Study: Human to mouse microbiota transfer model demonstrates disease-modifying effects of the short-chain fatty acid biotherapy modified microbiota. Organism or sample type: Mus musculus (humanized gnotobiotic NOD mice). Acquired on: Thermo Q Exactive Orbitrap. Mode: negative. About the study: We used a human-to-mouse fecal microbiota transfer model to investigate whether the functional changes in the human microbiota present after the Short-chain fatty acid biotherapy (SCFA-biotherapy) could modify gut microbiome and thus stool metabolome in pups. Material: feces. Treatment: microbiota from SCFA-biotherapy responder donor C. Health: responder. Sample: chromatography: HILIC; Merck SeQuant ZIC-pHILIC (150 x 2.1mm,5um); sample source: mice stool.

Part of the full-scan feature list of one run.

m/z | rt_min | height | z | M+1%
446.178 | 11.25 | 1.1e6 | 1 | 29
219.051 | 11.25 | 1.0e6 | - | -
118.942 | 11.25 | 7.6e5 | - | -
421.135 | 11.25 | 5.3e5 | - | -
239.057 | 11.25 | 3.7e5 | - | -
108.045 | 11.25 | 3.5e5 | - | -
359.157 | 11.25 | 3.1e5 | - | -
405.119 | 11.25 | 2.9e5 | - | -
242.028 | 11.26 | 4.2e5 | - | -
152.002 | 11.26 | 4.1e5 | - | -
152.036 | 11.26 | 3.4e5 | - | -
212.067 | 11.26 | 3.3e5 | - | -
401.074 | 11.26 | 3.1e5 | - | -
125.097 | 11.26 | 2.7e5 | - | -
180.028 | 11.28 | 1.2e6 | - | -
281.114 | 11.29 | 1.3e6 | - | -
269.114 | 11.29 | 1.0e6 | - | -
319.061 | 11.29 | 9.5e5 | - | -
220.020 | 11.29 | 5.9e5 | - | -
222.098 | 11.29 | 5.2e5 | - | -
333.095 | 11.29 | 4.8e5 | - | -
102.020 | 11.29 | 4.2e5 | - | -
209.080 | 11.29 | 3.5e5 | - | -
450.133 | 11.29 | 3.1e5 | - | -
158.934 | 11.29 | 2.9e5 | - | -
176.002 | 11.31 | 7.3e5 | - | -
413.168 | 11.31 | 7.0e5 | 1 | 26
188.056 | 11.31 | 6.9e5 | - | -
219.099 | 11.31 | 4.2e5 | - | -
181.018 | 11.31 | 4.1e5 | - | -
397.187 | 11.31 | 3.6e5 | - | -
156.078 | 11.31 | 3.1e5 | - | -
310.093 | 11.31 | 3.0e5 | - | -
189.088 | 11.34 | 1.1e6 | - | -
171.066 | 11.34 | 4.3e5 | - | -
154.057 | 11.34 | 3.8e5 | - | -
159.067 | 11.34 | 3.6e5 | - | -
449.130 | 11.35 | 1.3e6 | - | -
232.083 | 11.35 | 1.1e6 | - | -
214.083 | 11.35 | 5.1e5 | - | -
